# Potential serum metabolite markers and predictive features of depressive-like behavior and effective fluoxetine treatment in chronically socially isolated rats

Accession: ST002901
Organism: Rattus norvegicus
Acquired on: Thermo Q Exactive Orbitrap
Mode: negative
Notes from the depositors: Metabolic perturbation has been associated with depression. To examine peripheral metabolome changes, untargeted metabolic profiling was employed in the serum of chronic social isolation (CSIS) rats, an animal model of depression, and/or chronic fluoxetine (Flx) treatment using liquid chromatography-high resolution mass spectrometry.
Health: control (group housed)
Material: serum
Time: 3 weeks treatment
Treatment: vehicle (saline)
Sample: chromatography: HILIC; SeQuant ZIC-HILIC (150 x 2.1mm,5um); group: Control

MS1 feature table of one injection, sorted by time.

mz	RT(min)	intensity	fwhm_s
103.0411	21.97	5.4e5	152
132.8690	21.97	4.6e5	50
136.8643	21.97	1.5e5	541
352.8534	21.97	3.0e4	17
229.9526	21.97	1.4e4	122
384.9349	21.97	1.0e4	27
139.0160	21.97	9.0e3	56
249.9418	21.97	8.0e3	83
129.0206	22.08	2.5e4	30
172.0988	22.08	9.4e3	228
129.0570	22.19	4.3e5	139
91.0293	22.19	2.6e5	60
120.9025	22.19	6.9e4	56
130.9311	22.19	5.6e4	617
90.0196	22.19	3.4e4	464
164.8919	22.19	1.3e4	211
168.8372	22.19	9.2e3	36
153.0315	22.19	8.9e3	46
171.9873	22.19	8.8e3	132
127.8714	22.19	8.7e3	40
61.9882	22.25	5.3e5	63
146.9245	22.25	1.7e5	27
90.9341	22.25	9.1e4	27
73.9707	22.25	8.3e4	300
89.0476	22.25	7.9e4	36
148.9198	22.25	5.8e4	27
102.9345	22.25	2.2e4	30
148.9400	22.25	2.0e4	20
338.8586	22.25	1.8e4	17
206.9450	22.25	1.5e4	27
89.9265	22.25	1.0e4	27
326.9240	22.25	9.8e3	23
258.9370	22.25	9.3e3	36
186.9236	22.25	9.3e3	66
192.9294	22.30	3.4e5	23
75.0091	22.30	3.2e5	20
190.9504	22.30	3.8e4	23
196.9224	22.30	1.7e4	23
260.9160	22.30	1.2e4	27
302.9629	22.30	1.1e4	20
236.9550	22.30	1.1e4	17
150.9172	22.30	1.0e4	36
336.8797	22.30	9.0e3	33
234.9758	22.30	9.0e3	23
121.0056	22.30	8.1e3	192
89.0161	22.36	4.6e4	53
92.9297	22.36	2.7e4	20
160.9400	22.36	1.1e4	30
207.9402	22.36	1.1e4	20
94.0395	22.42	8.8e3	23
178.8440	22.42	8.3e3	30
163.0411	22.42	8.0e3	36
126.9372	22.47	3.8e5	43
118.9054	22.47	2.5e5	112
122.0009	22.47	1.0e4	162
155.0724	22.47	8.0e3	46
89.0463	22.53	3.5e4	23
77.0154	22.53	1.1e4	33
185.0130	22.53	1.0e4	109
269.0874	22.58	9.4e3	30
116.9084	22.64	2.4e5	46
166.8341	22.64	2.1e4	136
206.9732	22.64	1.9e4	284
129.0570	22.69	4.1e5	33
91.0293	22.69	2.5e5	43
101.0254	22.69	2.1e5	20
89.0475	22.69	5.9e4	16
193.9273	22.69	2.1e4	16
352.8533	22.69	1.3e4	26
159.9802	22.69	9.4e3	159
174.8657	22.74	1.6e4	50
127.8715	22.74	1.1e4	50
207.9317	22.74	1.1e4	95
190.9188	22.74	1.0e4	23
193.8777	22.80	1.6e4	56
430.8672	22.80	1.4e4	26
237.9036	22.80	1.1e4	69
86.0253	22.80	9.0e3	96
162.0206	22.80	8.5e3	245
234.9549	22.85	3.8e4	36
143.8662	22.85	2.4e4	56
178.9786	22.85	1.5e4	76
89.0478	22.91	6.5e4	26
214.8806	22.91	5.3e4	36
161.8767	22.91	4.8e4	76
147.9402	22.91	2.6e4	30
122.8955	22.91	2.3e4	40
125.8744	22.91	1.9e4	53
216.8773	22.91	1.8e4	36
130.8763	22.91	1.7e4	46
334.8635	22.91	1.6e4	26
98.9078	22.91	1.6e4	40
124.8869	22.91	1.5e4	40
142.9651	22.91	1.3e4	23
155.8982	22.91	1.1e4	27
326.8300	22.91	1.1e4	17
163.9298	22.91	9.5e3	33
124.8925	22.91	8.5e3	33
444.9138	22.91	8.2e3	33
178.9212	22.96	3.6e5	56
102.9498	22.96	3.3e5	30
188.9499	22.96	2.6e5	43
187.8617	22.96	2.6e5	69
188.9339	22.96	2.1e5	33
126.8823	22.96	1.9e5	50
189.8588	22.96	1.5e5	72
144.9605	22.96	1.5e5	46
170.8717	22.96	1.5e5	46
336.8587	22.96	1.2e5	26
197.8904	22.96	1.0e5	33
172.8686	22.96	9.5e4	50
180.9004	22.96	8.7e4	33
204.9446	22.96	7.9e4	33
123.9477	22.96	7.5e4	36
159.8796	22.96	7.4e4	69
144.9444	22.96	7.0e4	36
241.9163	22.96	6.2e4	43
258.9156	22.96	6.1e4	40
191.9294	22.96	4.9e4	30
141.8691	22.96	4.0e4	79
141.9136	22.96	3.9e4	30
199.8875	22.96	3.6e4	33
207.9191	22.96	3.2e4	33
160.9553	22.96	3.2e4	36
224.9091	22.96	2.7e4	23
205.9398	22.96	2.7e4	26
240.9111	22.96	2.6e4	36
103.9212	22.96	2.6e4	30
243.9131	22.96	2.6e4	40
324.8506	22.96	2.5e4	26
129.9609	22.96	2.4e4	33
153.9010	22.96	2.3e4	26
332.9000	22.96	2.3e4	33
340.8354	22.96	2.2e4	26
100.9545	22.96	2.1e4	33
320.8861	22.96	1.9e4	40
326.9033	22.96	1.8e4	36
186.9545	22.96	1.6e4	43
171.1036	22.96	1.6e4	356
224.9263	22.96	1.5e4	36
218.8916	22.96	1.5e4	50
404.8460	22.96	1.4e4	23
470.8534	22.96	1.4e4	33
77.0156	22.96	1.3e4	26
123.9032	22.96	1.3e4	26
121.0723	22.96	1.3e4	363
105.9371	22.96	1.3e4	33
87.9260	22.96	1.3e4	26
482.7892	22.96	1.2e4	20
168.8764	22.96	1.2e4	40
400.8874	22.96	1.2e4	40
472.8334	22.96	1.2e4	30
254.8056	22.96	1.2e4	46
106.9449	22.96	1.2e4	30
138.9081	22.96	1.1e4	30
308.8629	22.96	1.1e4	50
143.9106	22.96	1.0e4	40
378.9054	22.96	1.0e4	27
195.8951	22.96	1.0e4	26
92.9208	22.96	9.9e3	23
157.0879	22.96	9.7e3	43
118.0605	22.96	9.6e3	102
256.9551	22.96	9.3e3	27
149.8883	22.96	8.3e3	33
252.8087	22.96	8.1e3	63
334.8793	23.02	6.0e4	33
386.8412	23.02	3.2e4	30
136.9109	23.02	2.8e4	36
182.8973	23.02	2.5e4	33
278.9808	23.02	1.7e4	46
480.8095	23.02	1.5e4	23
104.9292	23.02	1.1e4	23
201.9272	23.02	1.1e4	46
376.8126	23.02	9.1e3	30
75.0089	23.08	3.4e5	53
89.0471	23.08	6.8e4	23
232.9756	23.08	4.8e4	56
268.9348	23.08	1.6e4	26
300.9626	23.08	1.4e4	224
185.8664	23.08	1.4e4	82
116.9658	23.08	1.2e4	33
251.9449	23.08	1.2e4	30
122.0342	23.08	8.5e3	307
176.8441	23.08	8.3e3	53
176.9259	23.13	2.2e4	53
256.9367	23.13	2.1e4	82
402.8667	23.13	1.8e4	46
268.9520	23.13	1.2e4	46
121.9145	23.13	1.1e4	142
103.9532	23.13	9.0e3	82
214.8977	23.19	1.0e5	76
216.8944	23.19	6.9e4	69
302.9418	23.19	1.6e4	76
346.9681	23.19	1.5e4	129
187.8431	23.19	8.2e3	62
210.8678	23.24	1.4e4	50
128.9343	23.30	2.6e5	23
116.9085	23.30	2.3e5	53
86.0002	23.30	1.2e5	69
368.9499	23.30	1.3e4	92
212.9023	23.30	8.6e3	40
145.0630	23.30	8.6e3	92
183.8490	23.35	6.3e4	53
89.0019	23.35	5.5e4	69
89.0153	23.35	4.9e4	17
185.8460	23.35	3.6e4	39
163.8739	23.35	8.9e3	86
115.0220	23.41	2.3e4	554
92.9755	23.46	5.3e4	686
158.8477	23.46	4.3e4	168
89.0036	23.52	6.4e4	20
127.9406	23.52	1.3e4	128
148.9921	23.52	9.2e3	172
112.0055	23.52	9.1e3	109
190.9503	23.52	8.0e3	53
89.0339	23.57	4.9e4	39
89.0016	23.57	3.9e4	26
61.9883	23.62	5.0e5	43
159.8705	23.62	2.4e4	162
77.0157	23.68	1.5e4	43
111.0101	23.68	1.0e4	201
175.0062	23.68	9.5e3	76
130.9848	23.68	8.6e3	119
286.9694	23.73	9.1e3	122
304.0253	23.79	8.9e3	125
72.9932	23.84	2.6e4	36
126.9372	23.90	4.1e5	63
129.0570	23.90	3.9e5	69
128.9343	23.90	2.9e5	135
89.0360	23.90	2.5e4	23
185.0129	23.90	1.1e4	62
205.0359	23.90	8.6e3	132
61.9883	23.95	5.2e5	33
201.0387	23.95	1.1e5	247
137.0255	23.95	7.6e4	208
324.9238	23.95	2.1e4	92
122.8996	23.95	1.1e4	419
115.0049	23.95	9.0e3	53
75.0090	24.01	3.5e5	59
117.0571	24.01	1.1e5	333
89.0159	24.01	4.6e4	33
330.9957	24.01	8.3e3	43
89.0026	24.06	7.9e4	56
89.0469	24.06	5.3e4	13
112.9911	24.06	1.3e4	66
138.8702	24.12	1.2e4	46
75.0090	24.17	3.2e5	13
186.9153	24.17	9.9e4	33
198.9233	24.17	6.1e4	36
180.8629	24.17	6.1e4	36
178.8659	24.17	4.1e4	40
200.9203	24.17	3.8e4	33
129.0207	24.17	3.0e4	280
202.9190	24.17	2.7e4	36
228.8842	24.17	2.6e4	27
182.8603	24.17	2.2e4	27
195.8377	24.17	2.2e4	46
201.8486	24.17	1.8e4	40
158.9295	24.17	1.7e4	40
138.8723	24.17	1.4e4	36
197.8359	24.17	1.3e4	36
222.8731	24.17	1.1e4	40
276.9463	24.17	9.3e3	17
220.8761	24.17	8.4e3	27
168.8372	24.23	4.7e5	50
172.8308	24.23	3.6e5	46
224.8887	24.23	9.7e4	36
136.8733	24.23	5.8e4	36
89.0343	24.23	5.4e4	53
154.9339	24.23	5.4e4	30
193.8401	24.23	5.1e4	40
176.8270	24.23	4.7e4	50
134.8764	24.23	4.5e4	40
191.8433	24.23	4.3e4	43
184.8585	24.23	1.1e4	40
140.8693	24.23	1.0e4	36
247.8946	24.23	9.0e3	36
245.8976	24.23	8.5e3	40
75.0090	24.28	3.2e5	23
118.9054	24.28	1.9e5	20
188.9123	24.28	8.3e4	36
222.8917	24.28	8.1e4	36
195.8558	24.28	6.1e4	40
197.8528	24.28	6.0e4	43
90.0196	24.28	3.5e4	264
199.8503	24.28	3.4e4	40
156.9306	24.28	2.6e4	33
110.9443	24.28	2.1e4	33
112.9413	24.28	1.4e4	40
175.8291	24.28	1.3e4	43
192.9078	24.28	1.1e4	36
123.0294	24.28	9.4e3	208
196.9439	24.28	9.4e3	23
148.9922	24.28	8.4e3	126
89.0160	24.34	5.7e4	23
103.0411	24.40	4.3e5	26
174.8296	24.45	1.5e5	46
89.0346	24.45	3.8e4	40
158.0161	24.45	1.1e4	102
126.9372	24.50	4.2e5	49
129.0570	24.50	3.9e5	102
116.9084	24.50	2.1e5	30
86.0002	24.50	1.4e5	36
157.8731	24.50	7.8e4	287
120.9025	24.50	7.7e4	135
173.8320	24.50	3.6e4	43
195.0517	24.50	9.6e3	178
91.0293	24.56	2.3e5	40
141.0205	24.56	1.1e4	92
128.0543	24.56	1.0e4	172
202.0422	24.56	8.1e3	23
61.9882	24.61	4.9e5	33
75.0089	24.61	3.2e5	20
352.8533	24.61	1.5e4	33
89.0278	24.67	2.4e5	39
89.0026	24.67	7.3e4	36
116.9085	24.78	2.3e5	56
89.0471	24.78	6.8e4	46
112.9911	24.78	1.1e4	145
155.8753	24.83	1.5e5	290
89.0046	24.83	3.2e4	13
94.0395	24.83	9.7e3	83
190.9503	24.83	8.7e3	33
152.0364	24.83	8.4e3	148
75.0090	24.89	3.0e5	20
101.9529	24.89	1.0e4	39
187.8431	24.89	8.7e3	49
303.2328	24.89	8.1e3	30
89.0025	24.94	6.5e4	13
91.0294	25.00	2.2e5	20
145.9428	25.00	3.8e4	53
86.0002	25.05	1.7e5	33
189.9323	25.05	9.5e4	56
185.8461	25.05	4.4e4	145
89.0071	25.05	1.7e4	43
233.9579	25.05	1.3e4	23
77.0156	25.05	1.1e4	26
210.8678	25.11	1.7e4	60
94.0054	25.11	9.9e3	129
103.9212	25.11	8.0e3	76
89.0420	25.16	2.0e4	33
75.0090	25.22	3.2e5	26
118.9054	25.22	1.9e5	33
89.0160	25.22	3.3e4	66
126.9063	25.22	8.9e3	132
183.8490	25.27	6.7e4	158
89.0472	25.38	6.2e4	36
89.0336	25.38	3.4e4	86
61.9882	25.44	5.5e5	43
75.0090	25.44	3.1e5	20
145.0518	25.44	4.2e4	33
89.0341	25.49	4.8e4	13
126.0209	25.49	2.1e4	40
89.0157	25.55	3.5e4	46
89.0368	25.55	1.8e4	37
121.0420	25.55	9.9e3	315
405.0000	25.55	8.8e3	40
86.0002	25.66	1.7e5	40
95.0257	25.66	9.5e3	102
129.0570	25.71	3.2e5	53
89.0224	25.71	2.8e5	63
224.9997	25.71	2.8e4	264
132.8691	25.77	3.3e5	43
202.0422	25.77	1.0e4	86
118.9054	25.83	1.4e5	59
89.0474	25.83	6.8e4	23
75.0090	25.88	2.9e5	43
126.9372	25.88	2.9e5	43
360.9741	25.88	9.2e3	83
236.1058	25.88	8.6e3	30
112.0054	25.88	8.2e3	155
92.0350	25.94	5.7e5	13
128.9343	25.94	2.0e5	99
221.0127	25.94	1.6e4	56
172.9586	25.94	1.4e4	106
89.0024	26.05	6.1e4	50
292.9865	26.05	1.4e4	63
337.0128	26.10	1.3e4	86
86.0002	26.15	2.4e5	66
137.0256	26.15	5.5e4	43
89.0344	26.15	4.8e4	30
89.0376	26.15	1.7e4	13
77.0156	26.15	9.9e3	30
87.0083	26.26	2.0e4	36
269.0253	26.26	1.8e4	116
235.9537	26.26	1.5e4	49
208.9351	26.26	1.3e4	72
145.8632	26.26	1.1e4	43
210.9322	26.26	8.6e3	63
75.0090	26.32	2.7e5	63
122.0260	26.32	7.6e4	89
86.0253	26.32	8.0e3	53
87.0207	26.32	7.9e3	26
89.0475	26.37	5.2e4	30
145.0518	26.37	3.6e4	49
282.9576	26.37	8.9e3	155
92.0350	26.43	5.4e5	20
83.0255	26.43	8.4e4	125
104.0364	26.43	9.0e3	16
120.9025	26.48	4.2e4	23
